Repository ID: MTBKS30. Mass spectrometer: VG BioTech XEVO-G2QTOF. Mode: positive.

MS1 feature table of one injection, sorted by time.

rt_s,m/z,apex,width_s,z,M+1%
796,210.924,1.5e2,4,-,-
799,202.949,3.3e2,6,-,-
799,138.482,1.2e2,6,-,-
799,156.963,3.2e2,6,-,-
799,131.968,2.7e2,12,-,-
799,100.933,2.0e2,2,-,-
799,193.932,2.0e2,10,-,-
800,182.961,3.7e2,6,-,-
800,142.966,1.9e2,5,-,-
800,275.890,1.5e2,18,-,-
800,137.961,1.8e2,6,-,-
800,183.987,1.8e2,10,-,-
801,153.127,1.3e2,8,-,-
801,111.971,1.2e2,6,-,-
802,303.886,2.2e2,5,-,-
802,139.984,1.4e2,7,-,-
804,131.926,1.7e2,4,-,-
804,114.964,2.1e2,4,-,-
804,131.964,1.4e2,6,-,-
805,154.963,2.3e2,8,-,-
805,186.980,3.1e2,9,-,-
805,235.870,1.8e2,4,-,-
805,195.999,1.4e2,5,-,-
806,184.986,4.6e2,16,-,-
806,126.954,1.2e2,9,-,-
806,258.885,2.9e2,7,-,-
806,158.006,2.4e2,6,-,-
806,178.987,1.7e2,4,-,-
807,275.886,1.8e2,13,-,-
808,112.955,1.7e2,10,-,-
808,140.990,1.3e2,7,-,-
809,146.934,1.9e2,11,-,-
810,145.954,2.5e2,7,-,-
810,246.861,1.5e2,5,-,-
810,161.965,1.4e2,3,-,-
811,146.942,1.9e2,6,-,-
811,89.939,1.9e2,3,-,-
811,154.969,1.9e2,5,-,-
811,140.998,1.7e2,4,-,-
812,161.972,2.7e2,2,-,-
812,276.892,1.3e2,5,-,-
812,169.979,1.8e2,5,-,-
812,200.971,1.3e2,2,-,-
812,114.964,1.3e2,4,-,-
813,154.989,2.3e2,4,-,-
813,131.930,1.3e2,20,-,-
813,164.947,3.1e2,4,-,-
813,202.956,1.3e2,3,-,-
813,154.966,3.4e2,12,-,-
813,258.889,2.9e2,5,-,-
813,114.972,1.7e2,3,-,-
815,125.967,1.6e2,3,-,-
815,275.893,1.3e2,3,-,-
816,235.868,1.3e2,4,-,-
817,241.884,2.1e2,10,-,-
817,186.985,1.6e2,12,-,-
817,145.956,3.3e2,4,-,-
818,187.965,2.0e2,7,-,-
818,116.947,1.4e2,7,-,-
818,149.934,1.4e2,4,-,-
818,172.976,2.2e2,8,-,-
818,145.950,1.7e2,7,-,-
818,263.856,1.5e2,6,-,-
818,153.128,1.5e2,6,-,-
818,148.977,1.4e2,4,-,-
820,147.935,1.5e2,5,-,-
820,183.989,1.3e2,4,-,-
821,258.885,2.2e2,15,-,-
821,143.955,4.8e2,5,-,-
821,107.950,3.6e2,21,-,-
821,149.930,1.5e2,5,-,-
821,133.951,1.3e2,5,-,-
822,142.962,4.9e2,11,-,-
822,263.867,1.9e2,5,-,-
823,140.996,1.8e2,2,-,-
823,164.946,2.9e2,9,-,-
823,172.980,1.6e2,6,-,-
824,100.931,3.7e2,10,-,-
824,161.966,2.1e2,9,-,-
824,156.962,1.6e2,5,-,-
824,178.946,1.6e2,4,-,-
824,171.146,1.3e2,5,-,-
825,163.965,1.3e2,6,-,-
825,287.890,1.3e2,8,-,-
825,246.859,1.7e2,4,-,-
826,139.967,4.8e2,5,-,-
826,147.932,1.2e2,4,-,-
826,235.872,1.7e2,4,-,-
826,130.007,1.5e2,3,-,-
826,128.974,1.4e2,6,-,-
828,154.968,3.3e2,7,-,-
828,99.969,1.9e2,4,-,-
828,149.932,1.8e2,6,-,-
828,114.967,1.8e2,4,-,-
829,154.989,1.7e2,6,-,-
829,116.947,1.4e2,5,-,-
829,137.962,1.4e2,5,-,-
829,96.961,2.7e2,4,-,-
829,235.867,1.6e2,5,-,-
830,161.970,2.1e2,16,-,-
